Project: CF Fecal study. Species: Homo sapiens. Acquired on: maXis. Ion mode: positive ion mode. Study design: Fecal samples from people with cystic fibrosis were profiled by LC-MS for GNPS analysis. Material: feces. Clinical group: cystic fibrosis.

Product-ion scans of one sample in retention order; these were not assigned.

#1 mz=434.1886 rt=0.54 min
112.1115 / 60; 127.0862 / 70; 144.0074 / 38; 158.0745 / 51; 159.0591 / 38; 169.0977 / 67; 170.1044 / 39; 176.0894 / 37; 198.1570 / 32; 201.0694 / 127; 234.1298 / 31; 240.1707 / 62; 267.1825 / 41; 306.1293 / 50; 434.1888 / 1000

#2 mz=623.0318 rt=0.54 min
143.0703 / 403; 203.1005 / 252; 221.1009 / 341; 247.9323 / 264; 331.9550 / 324; 336.9496 / 231; 352.9430 / 250; 353.9628 / 227; 393.9691 / 312; 395.9607 / 289; 413.9704 / 281; 415.9749 / 349; 455.9847 / 266; 457.9781 / 275; 475.9981 / 339; 477.9867 / 476; 540.0051 / 582; 623.0302 / 1000

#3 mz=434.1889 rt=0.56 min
159.0608 / 48; 169.0975 / 125; 173.0358 / 76; 183.1113 / 60; 187.9817 / 51; 201.0725 / 103; 220.0999 / 54; 240.1690 / 78; 305.1276 / 50; 306.1158 / 50; 392.1931 / 66; 434.1883 / 1000

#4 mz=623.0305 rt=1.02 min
143.0698 / 260; 311.9446 / 212; 329.9534 / 236; 351.9596 / 315; 352.0180 / 213; 391.9759 / 244; 393.9701 / 310; 395.9615 / 200; 413.9785 / 233; 415.9679 / 268; 455.9860 / 417; 457.9821 / 384; 475.9961 / 418; 477.9915 / 478; 540.0060 / 699; 558.0160 / 465; 559.0208 / 254; 623.0321 / 1000

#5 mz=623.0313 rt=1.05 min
289.9408 / 222; 309.9464 / 223; 331.9580 / 409; 349.9670 / 250; 351.9588 / 203; 393.9681 / 619; 395.9699 / 215; 413.9709 / 460; 415.9728 / 238; 455.9865 / 688; 457.9847 / 306; 475.9928 / 700; 477.9887 / 621; 494.0043 / 205; 540.0063 / 1000; 541.0106 / 220; 558.0150 / 360; 623.0317 / 957

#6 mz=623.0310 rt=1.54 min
125.9916 / 263; 245.9355 / 292; 247.9309 / 341; 289.9981 / 226; 292.9245 / 224; 329.9606 / 209; 331.9519 / 416; 351.9586 / 435; 393.9695 / 990; 413.9825 / 438; 455.9860 / 380; 457.9869 / 282; 475.9909 / 542; 477.0063 / 233; 477.9886 / 617; 540.0056 / 1000; 558.0154 / 544; 623.0291 / 998

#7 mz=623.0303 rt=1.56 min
125.9890 / 202; 267.9394 / 189; 290.9313 / 149; 292.9264 / 170; 331.9578 / 148; 371.9702 / 154; 393.9675 / 383; 411.9819 / 154; 413.9748 / 215; 415.9764 / 273; 455.9903 / 536; 475.9920 / 503; 477.9896 / 648; 540.0062 / 715; 541.0076 / 153; 558.0155 / 318; 559.0228 / 186; 623.0280 / 1000

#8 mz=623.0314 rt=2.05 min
245.9359 / 165; 269.9431 / 167; 274.9376 / 165; 287.9453 / 147; 289.9447 / 165; 329.9574 / 223; 393.9674 / 234; 411.9882 / 178; 413.9771 / 207; 415.9716 / 175; 433.9843 / 163; 455.9829 / 323; 457.9850 / 206; 475.9966 / 334; 477.9922 / 367; 540.0070 / 554; 558.0161 / 459; 623.0317 / 1000

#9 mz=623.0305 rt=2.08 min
269.9345 / 196; 287.9501 / 415; 289.9434 / 222; 290.9265 / 364; 311.9453 / 213; 331.9550 / 410; 349.9633 / 184; 351.9614 / 188; 393.9693 / 299; 395.9734 / 201; 413.9760 / 245; 415.9716 / 199; 455.9851 / 332; 475.9945 / 495; 477.9902 / 484; 540.0032 / 835; 558.0153 / 347; 623.0309 / 1000

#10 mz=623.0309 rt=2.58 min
203.0907 / 198; 204.9751 / 219; 290.9310 / 214; 311.9504 / 337; 331.9564 / 242; 351.9612 / 306; 353.9577 / 378; 393.9701 / 433; 413.9777 / 291; 414.9768 / 217; 415.9752 / 217; 455.9883 / 380; 475.9895 / 331; 477.9907 / 638; 478.9866 / 291; 540.0077 / 686; 558.0164 / 306; 623.0331 / 1000

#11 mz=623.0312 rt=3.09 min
254.9278 / 230; 285.9489 / 210; 287.9509 / 213; 309.9491 / 269; 311.9446 / 215; 331.9544 / 257; 351.9576 / 245; 352.9410 / 166; 393.9721 / 961; 394.9715 / 220; 415.9711 / 413; 455.9837 / 391; 475.9956 / 359; 477.9944 / 320; 520.0009 / 230; 540.0107 / 650; 558.0148 / 286; 623.0314 / 1000

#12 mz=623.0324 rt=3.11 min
125.9945 / 341; 244.9250 / 217; 287.9454 / 320; 311.9475 / 192; 329.9601 / 220; 331.9574 / 279; 333.9500 / 252; 353.9543 / 192; 393.9728 / 451; 394.9793 / 259; 413.9709 / 307; 415.9761 / 243; 455.9868 / 343; 475.9929 / 343; 477.9875 / 714; 540.0057 / 1000; 558.0157 / 371; 623.0291 / 858

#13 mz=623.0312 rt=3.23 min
204.9720 / 174; 229.9559 / 203; 247.9313 / 190; 290.0027 / 147; 291.9407 / 170; 311.9438 / 139; 331.9571 / 133; 332.9564 / 172; 393.9708 / 220; 394.9679 / 129; 413.9815 / 268; 415.9768 / 238; 455.9885 / 166; 475.9958 / 365; 477.9855 / 512; 540.0062 / 451; 558.0120 / 292; 623.0316 / 1000

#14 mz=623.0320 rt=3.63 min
157.0961 / 142; 269.9401 / 175; 287.9497 / 164; 294.9455 / 207; 329.9591 / 284; 331.9538 / 137; 349.9659 / 214; 393.9711 / 408; 413.9769 / 303; 415.9764 / 179; 455.9865 / 183; 456.9905 / 264; 457.9804 / 181; 475.9924 / 417; 477.9872 / 522; 540.0060 / 829; 558.0164 / 338; 623.0325 / 1000

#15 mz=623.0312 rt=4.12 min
227.9331 / 141; 269.9429 / 167; 289.9433 / 208; 331.9515 / 271; 373.9759 / 190; 391.9782 / 157; 393.9753 / 286; 413.9753 / 177; 415.9661 / 147; 455.9857 / 258; 457.9875 / 185; 458.2493 / 169; 475.9915 / 324; 477.9897 / 246; 495.9965 / 169; 540.0057 / 570; 558.0172 / 465; 623.0303 / 1000

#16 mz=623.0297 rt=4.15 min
287.9489 / 180; 331.9508 / 317; 343.1619 / 255; 351.9578 / 172; 393.9728 / 375; 413.9788 / 422; 415.9657 / 317; 455.9886 / 373; 464.2102 / 246; 475.9925 / 414; 477.9914 / 458; 478.9905 / 190; 495.9952 / 304; 540.0062 / 1000; 558.0151 / 337; 589.3007 / 300; 590.3123 / 172; 623.0320 / 863

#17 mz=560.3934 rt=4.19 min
508.2964 / 52; 558.3842 / 109; 560.3951 / 1000

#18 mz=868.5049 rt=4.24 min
866.4893 / 12; 868.5062 / 1000

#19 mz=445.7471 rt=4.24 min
129.0554 / 68; 147.0650 / 68; 398.3415 / 768; 399.3449 / 264; 400.3459 / 50; 445.7476 / 1000

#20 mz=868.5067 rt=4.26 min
868.5059 / 1000

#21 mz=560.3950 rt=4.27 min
98.0959 / 11; 121.0312 / 12; 161.1338 / 10; 337.2520 / 9; 422.1126 / 11; 462.2632 / 16; 558.3863 / 10; 560.3940 / 1000

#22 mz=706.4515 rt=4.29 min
333.0656 / 31; 583.2883 / 23; 584.2596 / 29; 706.4517 / 1000

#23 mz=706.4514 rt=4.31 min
157.1304 / 51; 215.1351 / 43; 706.4522 / 1000

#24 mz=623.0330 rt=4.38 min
291.9370 / 195; 292.9461 / 168; 300.1484 / 153; 311.9474 / 177; 329.9576 / 237; 344.1680 / 213; 351.9604 / 276; 354.9444 / 247; 393.9711 / 352; 413.9833 / 151; 415.9718 / 259; 416.9504 / 174; 475.9951 / 207; 477.9877 / 262; 540.0060 / 708; 558.0143 / 237; 621.3011 / 351; 623.0263 / 1000

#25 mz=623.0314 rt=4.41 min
229.1533 / 165; 232.9863 / 197; 267.9438 / 320; 269.9375 / 158; 272.1774 / 153; 291.9332 / 212; 309.9552 / 226; 348.1985 / 162; 349.9577 / 178; 393.9681 / 246; 394.9760 / 204; 395.9693 / 192; 413.9771 / 371; 455.9841 / 176; 475.9916 / 292; 540.0063 / 546; 621.3220 / 202; 623.0288 / 1000

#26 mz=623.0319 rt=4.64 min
136.0753 / 192; 170.9728 / 178; 267.9415 / 208; 310.9964 / 159; 329.9576 / 302; 331.9581 / 262; 351.9608 / 281; 352.0265 / 161; 353.9515 / 192; 393.9707 / 223; 413.9824 / 337; 415.9733 / 258; 457.9807 / 152; 475.9897 / 443; 477.9868 / 702; 540.0067 / 839; 558.0193 / 375; 623.0314 / 1000

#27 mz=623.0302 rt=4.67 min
166.0838 / 143; 265.9451 / 146; 287.9561 / 139; 329.9647 / 140; 331.9560 / 259; 351.9597 / 190; 391.9749 / 166; 393.9695 / 235; 411.9762 / 142; 413.9762 / 485; 455.9841 / 540; 457.9805 / 160; 475.9933 / 429; 477.9945 / 316; 540.0070 / 660; 541.0079 / 221; 558.0106 / 496; 623.0317 / 1000

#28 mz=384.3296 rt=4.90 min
119.0874 / 51; 348.2862 / 144; 349.2836 / 54; 365.3161 / 1000; 366.3188 / 378; 367.3179 / 35; 382.2744 / 54; 384.3242 / 53

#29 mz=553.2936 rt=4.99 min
105.0682 / 62; 122.0261 / 73; 133.1036 / 89; 143.0848 / 51; 144.1030 / 189; 145.1033 / 90; 172.1192 / 50; 183.0637 / 82; 274.1094 / 121; 551.3384 / 50; 553.2931 / 1000

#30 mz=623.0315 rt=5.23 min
280.2625 / 203; 287.9428 / 172; 289.9414 / 213; 290.9223 / 258; 291.9391 / 199; 299.2519 / 258; 329.9555 / 207; 331.9518 / 270; 332.9408 / 209; 351.9571 / 215; 414.9581 / 178; 415.9731 / 310; 416.9639 / 219; 475.9975 / 480; 477.9865 / 445; 540.0070 / 660; 558.0106 / 535; 623.0314 / 1000

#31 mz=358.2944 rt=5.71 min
299.2235 / 106; 358.2935 / 1000

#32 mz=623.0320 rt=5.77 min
248.9784 / 280; 289.9469 / 217; 329.9494 / 220; 331.9547 / 333; 333.9537 / 177; 351.9642 / 264; 353.9627 / 214; 373.9684 / 299; 392.0314 / 254; 393.9692 / 299; 413.9778 / 320; 415.9763 / 571; 438.2025 / 286; 455.9893 / 400; 475.9980 / 238; 477.9909 / 524; 540.0002 / 1000; 623.0332 / 789

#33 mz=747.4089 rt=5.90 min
135.0440 / 163; 143.0480 / 66; 145.0646 / 56; 149.1328 / 49; 151.0397 / 48; 173.0602 / 338; 174.0637 / 60; 175.1491 / 57; 185.0601 / 112; 187.0766 / 49; 203.0706 / 177; 233.0816 / 448; 234.0862 / 89; 275.2021 / 47; 337.1070 / 96; 357.2791 / 1000; 358.2826 / 327; 375.2887 / 98

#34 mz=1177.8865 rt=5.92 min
339.2682 / 35; 357.2791 / 1000; 358.2827 / 264; 359.2846 / 34; 375.2890 / 105; 785.5903 / 334; 786.5961 / 167; 787.6006 / 42

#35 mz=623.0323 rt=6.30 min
135.0453 / 375; 155.0088 / 299; 186.9562 / 278; 233.0844 / 248; 245.9353 / 278; 248.9089 / 288; 287.9500 / 329; 331.9510 / 326; 393.9724 / 331; 413.9732 / 531; 415.9702 / 288; 455.9897 / 234; 476.0028 / 313; 477.9915 / 450; 540.0055 / 916; 541.0084 / 240; 558.0151 / 509; 623.0303 / 1000

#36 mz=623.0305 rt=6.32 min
155.0142 / 265; 267.9374 / 238; 269.9378 / 353; 287.9497 / 223; 331.9557 / 380; 373.9618 / 243; 393.9728 / 247; 411.9980 / 227; 413.9783 / 190; 415.9792 / 247; 455.9834 / 371; 456.0284 / 227; 475.9942 / 280; 477.9921 / 349; 540.0072 / 528; 541.0059 / 250; 558.0167 / 477; 623.0322 / 1000

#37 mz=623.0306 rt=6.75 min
247.9345 / 180; 269.9374 / 183; 285.9492 / 155; 287.9412 / 147; 289.9423 / 222; 309.9584 / 164; 331.9573 / 142; 351.9569 / 158; 393.9689 / 261; 413.9774 / 157; 415.9681 / 167; 455.9859 / 308; 475.9862 / 230; 477.9895 / 186; 540.0063 / 327; 558.0183 / 388; 621.2826 / 252; 623.0334 / 1000

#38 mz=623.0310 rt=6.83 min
125.9910 / 190; 248.9776 / 157; 290.9281 / 459; 291.9337 / 160; 331.9517 / 202; 351.9576 / 240; 393.9692 / 238; 413.9806 / 233; 415.9649 / 188; 416.9612 / 152; 425.2922 / 209; 455.9899 / 178; 475.9940 / 326; 477.9908 / 200; 540.0002 / 1000; 540.9988 / 319; 558.0063 / 355; 623.0325 / 714

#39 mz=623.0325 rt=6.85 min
269.9388 / 291; 274.9337 / 320; 287.9507 / 455; 288.9317 / 211; 289.9444 / 215; 290.0023 / 218; 329.9615 / 248; 331.9514 / 323; 349.9651 / 347; 351.9613 / 389; 352.9397 / 224; 353.9582 / 274; 393.9693 / 740; 455.9875 / 224; 475.9933 / 591; 540.0048 / 898; 558.0171 / 215; 623.0311 / 1000

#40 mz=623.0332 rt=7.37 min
165.0944 / 187; 250.9091 / 274; 269.9372 / 314; 287.9518 / 203; 289.9463 / 193; 290.9264 / 227; 331.9538 / 274; 351.9600 / 280; 393.9753 / 573; 415.9742 / 248; 455.9890 / 356; 475.9929 / 245; 477.9908 / 422; 494.0150 / 187; 540.0032 / 1000; 558.0176 / 259; 620.3043 / 245; 623.0275 / 665

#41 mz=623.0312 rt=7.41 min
165.0957 / 293; 191.9629 / 207; 309.0195 / 151; 329.9555 / 269; 333.9537 / 197; 351.9623 / 404; 353.9589 / 224; 391.9802 / 214; 393.9699 / 281; 413.9762 / 257; 415.9664 / 219; 455.9874 / 329; 477.9905 / 301; 540.0087 / 740; 558.0201 / 178; 623.0241 / 1000

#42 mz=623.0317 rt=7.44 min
186.9622 / 272; 268.9886 / 219; 288.9377 / 435; 311.9468 / 409; 331.9577 / 276; 351.0122 / 349; 393.9726 / 405; 394.9635 / 289; 413.9752 / 299; 415.9752 / 236; 455.9894 / 697; 476.0033 / 312; 477.9839 / 425; 538.0074 / 329; 540.0079 / 1000; 558.0162 / 438; 623.0328 / 787

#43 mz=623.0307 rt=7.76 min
243.9411 / 291; 269.9355 / 215; 285.9538 / 248; 291.9362 / 282; 311.9442 / 273; 331.9562 / 230; 371.9545 / 218; 393.9650 / 479; 414.9672 / 257; 415.9737 / 354; 475.9875 / 212; 477.9832 / 463; 540.0105 / 618; 540.9996 / 206; 558.0156 / 212; 623.0302 / 1000

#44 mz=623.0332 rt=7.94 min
319.1640 / 101; 319.2251 / 1000; 319.2728 / 89; 320.2262 / 252; 321.2317 / 92; 322.2280 / 66; 323.2568 / 170; 325.2346 / 597; 331.9547 / 121; 354.9449 / 72; 393.9688 / 70; 413.9785 / 113; 455.9897 / 161; 475.9903 / 225; 477.9919 / 166; 540.0092 / 357; 558.0207 / 149; 623.0360 / 459

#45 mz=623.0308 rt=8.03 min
331.9508 / 413; 349.9647 / 294; 393.9641 / 340; 413.9753 / 212; 415.9748 / 195; 455.9773 / 244; 475.9840 / 646; 477.9897 / 637; 540.0060 / 675; 558.0146 / 471; 623.0285 / 1000

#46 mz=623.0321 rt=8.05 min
168.0030 / 183; 308.9384 / 172; 331.9513 / 414; 349.9618 / 180; 351.9643 / 212; 354.9394 / 255; 393.9759 / 239; 395.9647 / 332; 455.9925 / 273; 477.9890 / 271; 540.0026 / 825; 558.0211 / 257; 623.0325 / 1000

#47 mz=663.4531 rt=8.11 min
245.2262 / 91; 263.2356 / 76; 279.2309 / 76; 343.1617 / 279; 344.1574 / 115; 345.1762 / 1000; 346.1761 / 147; 347.1748 / 435; 348.1761 / 129; 349.1729 / 127; 361.1758 / 115; 363.1870 / 429; 364.1898 / 76; 365.1835 / 177; 383.1955 / 54; 645.4394 / 81; 647.4433 / 61; 663.4534 / 813

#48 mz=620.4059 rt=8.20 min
287.9701 / 487; 290.9153 / 526; 323.2603 / 421; 393.9714 / 454; 415.9809 / 658; 455.9962 / 428; 457.9930 / 756; 475.9843 / 915; 477.9862 / 572; 493.9930 / 520; 540.0060 / 1000; 558.0096 / 941; 620.4065 / 756

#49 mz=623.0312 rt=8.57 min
165.0928 / 496; 331.9479 / 324; 351.9612 / 281; 352.9450 / 716; 353.9586 / 345; 393.9719 / 352; 413.9838 / 385; 415.9770 / 583; 455.9886 / 227; 475.9958 / 241; 477.9858 / 554; 540.0032 / 888; 558.0185 / 281; 620.2561 / 234; 623.0323 / 1000

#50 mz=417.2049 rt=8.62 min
145.0069 / 35; 177.0352 / 37; 205.0954 / 37; 215.0865 / 57; 241.0994 / 63; 297.1637 / 651; 298.1673 / 202; 299.1615 / 297; 300.1652 / 43; 325.1574 / 163; 326.1625 / 44; 327.1562 / 77; 343.1683 / 352; 344.1733 / 69; 345.1678 / 114; 399.1936 / 101; 401.1947 / 72; 417.2055 / 1000

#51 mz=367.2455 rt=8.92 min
123.1165 / 42; 229.1805 / 66; 281.1066 / 54; 283.1337 / 82; 284.1392 / 67; 285.1353 / 70; 299.1301 / 55; 301.1504 / 109; 319.1597 / 155; 321.1581 / 58; 337.1656 / 107; 339.1664 / 44; 341.1628 / 57; 342.1705 / 79; 346.1761 / 47; 365.1331 / 69; 365.2673 / 687; 367.2469 / 1000

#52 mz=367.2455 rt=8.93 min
176.9857 / 29; 179.0518 / 23; 189.0038 / 24; 229.1794 / 23; 255.0841 / 23; 283.1392 / 30; 285.1342 / 17; 299.1304 / 24; 301.1446 / 38; 302.1450 / 25; 303.1461 / 27; 319.1577 / 68; 321.1588 / 25; 324.1573 / 22; 337.1697 / 18; 342.1703 / 26; 365.2662 / 428; 367.2462 / 1000

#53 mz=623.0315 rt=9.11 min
289.9442 / 348; 291.9380 / 419; 331.9566 / 638; 353.2778 / 237; 373.9642 / 247; 393.9731 / 254; 394.9694 / 484; 413.9781 / 237; 415.9752 / 383; 435.9825 / 233; 476.0027 / 437; 477.9920 / 635; 520.0059 / 319; 540.0106 / 358; 558.0148 / 391; 602.5909 / 247; 621.4072 / 233; 623.0339 / 1000

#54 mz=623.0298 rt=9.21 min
151.0736 / 212; 177.0867 / 248; 269.9349 / 293; 274.0984 / 203; 331.9591 / 235; 351.9538 / 231; 367.2426 / 241; 413.9779 / 338; 415.3533 / 322; 415.9763 / 434; 433.3621 / 421; 434.3676 / 280; 455.9898 / 264; 475.9903 / 334; 477.9988 / 302; 540.0033 / 595; 558.0190 / 395; 623.0301 / 1000

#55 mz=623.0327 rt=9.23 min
109.1032 / 182; 393.9681 / 353; 413.9826 / 174; 415.9787 / 235; 455.9838 / 291; 475.9976 / 305; 477.9866 / 553; 494.0020 / 176; 540.0031 / 692; 558.0217 / 233; 623.0275 / 1000

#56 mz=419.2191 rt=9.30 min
145.0080 / 112; 151.0186 / 101; 159.0258 / 78; 163.0162 / 79; 173.0397 / 79; 201.0736 / 114; 299.1796 / 1000; 300.1815 / 288; 301.1748 / 347; 327.1717 / 318; 328.1757 / 76; 329.1716 / 125; 345.1851 / 428; 346.1896 / 109; 347.1831 / 202; 401.2127 / 139; 402.2132 / 74; 419.2232 / 883

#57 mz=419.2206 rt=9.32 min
145.0051 / 67; 163.0178 / 98; 175.0526 / 64; 201.0694 / 85; 297.1627 / 65; 299.1802 / 929; 300.1824 / 272; 301.1784 / 420; 302.1799 / 69; 327.1748 / 270; 329.1713 / 154; 345.1843 / 465; 346.1891 / 162; 347.1826 / 357; 401.2089 / 255; 402.2100 / 77; 403.2086 / 84; 419.2224 / 1000

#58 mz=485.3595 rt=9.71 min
485.3591 / 1000

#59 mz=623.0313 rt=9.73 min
289.9487 / 557; 331.9518 / 772; 393.9688 / 619; 477.9883 / 500; 540.0061 / 937; 623.0347 / 1000

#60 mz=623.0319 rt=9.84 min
236.2456 / 291; 455.9900 / 462; 540.0070 / 803; 621.3690 / 312; 623.0332 / 1000

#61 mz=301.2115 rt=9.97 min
117.0923 / 46; 121.0973 / 42; 135.1192 / 71; 145.1252 / 65; 153.1293 / 43; 159.1408 / 42; 163.1469 / 48; 173.1525 / 51; 174.1589 / 74; 239.2374 / 215; 240.2384 / 231; 241.2432 / 46; 257.2462 / 281; 258.2508 / 1000; 259.2523 / 174; 276.2608 / 152; 301.2105 / 684

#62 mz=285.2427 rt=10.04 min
229.2171 / 81; 285.2437 / 1000

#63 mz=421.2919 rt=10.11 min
177.0931 / 55; 381.2987 / 86; 382.2968 / 44; 419.3250 / 30; 421.2917 / 1000

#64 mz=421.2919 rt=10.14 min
223.1196 / 28; 341.1785 / 50; 345.1808 / 42; 363.1795 / 42; 381.1464 / 36; 381.3010 / 60; 418.3243 / 40; 419.3340 / 143; 421.2918 / 1000

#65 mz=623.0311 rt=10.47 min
124.0862 / 395; 222.9931 / 378; 290.9260 / 436; 331.9547 / 424; 351.9562 / 570; 393.9689 / 587; 411.9894 / 384; 413.9745 / 767; 415.9670 / 401; 455.9920 / 808; 475.9903 / 442; 477.9854 / 814; 540.0020 / 849; 603.5992 / 564; 604.5633 / 930; 620.3753 / 558; 623.0297 / 1000

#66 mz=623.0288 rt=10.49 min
155.1453 / 192; 236.2359 / 241; 540.0092 / 358; 558.0332 / 342; 602.5909 / 206; 604.5652 / 187; 605.5653 / 645; 620.3654 / 169; 623.0292 / 1000

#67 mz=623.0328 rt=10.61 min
211.0452 / 229; 264.2657 / 250; 287.9485 / 275; 331.9475 / 282; 334.9384 / 236; 393.9678 / 328; 413.9794 / 468; 415.9746 / 268; 475.9879 / 373; 477.9813 / 1000; 540.0045 / 570; 558.0150 / 581; 604.5684 / 493; 605.5679 / 387; 623.0292 / 581

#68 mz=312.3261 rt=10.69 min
310.3096 / 163; 312.3264 / 1000

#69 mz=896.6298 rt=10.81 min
252.2666 / 53; 264.2684 / 107; 266.2780 / 44; 272.2547 / 70; 282.2778 / 383; 283.2820 / 80; 300.2907 / 144; 301.2896 / 43; 318.2970 / 46; 536.4979 / 92; 554.5143 / 281; 555.5154 / 134; 556.5200 / 43; 572.5240 / 1000; 573.5268 / 321; 574.5298 / 132; 734.5726 / 79; 896.6265 / 62

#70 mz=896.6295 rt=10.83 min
252.2635 / 44; 264.2685 / 136; 265.2564 / 101; 266.2640 / 33; 272.2635 / 57; 282.2795 / 389; 283.2823 / 102; 300.2888 / 167; 536.5019 / 101; 537.5045 / 50; 554.5119 / 371; 555.5175 / 182; 556.5237 / 57; 572.5241 / 1000; 573.5287 / 297; 574.5314 / 69; 734.5642 / 35; 896.6253 / 86

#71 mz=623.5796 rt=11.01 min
177.1175 / 58; 195.0611 / 54; 229.9227 / 62; 245.9327 / 51; 269.9408 / 60; 271.9289 / 50; 287.9439 / 70; 331.9646 / 137; 413.9758 / 86; 455.9889 / 50; 480.4423 / 89; 540.0120 / 94; 558.0191 / 58; 586.5630 / 84; 604.5692 / 308; 605.5713 / 130; 622.0298 / 1000

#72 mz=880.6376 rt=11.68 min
264.2634 / 37; 266.2843 / 186; 267.2841 / 53; 272.2595 / 106; 284.2945 / 319; 285.2987 / 38; 520.5099 / 58; 538.0612 / 41; 538.5195 / 481; 539.5214 / 310; 540.5214 / 41; 556.5300 / 1000; 557.5333 / 417; 558.5447 / 66; 718.5786 / 87; 878.6075 / 42

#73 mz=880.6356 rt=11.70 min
254.2870 / 81; 264.2645 / 76; 266.2835 / 140; 272.2581 / 110; 273.2604 / 55; 284.2955 / 192; 302.3053 / 48; 367.3286 / 37; 520.5070 / 44; 521.5056 / 48; 538.5182 / 625; 539.5204 / 252; 540.5268 / 43; 556.5300 / 1000; 557.5325 / 316; 558.5361 / 67; 718.5847 / 91; 880.6430 / 63

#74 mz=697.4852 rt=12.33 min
127.0400 / 42; 145.0511 / 78; 185.1287 / 39; 189.1592 / 65; 211.2066 / 64; 215.1772 / 37; 339.2697 / 40; 414.2991 / 178; 415.3064 / 104; 466.3757 / 50; 469.2754 / 103; 470.2797 / 140; 498.3084 / 57; 694.5637 / 38; 697.4836 / 1000
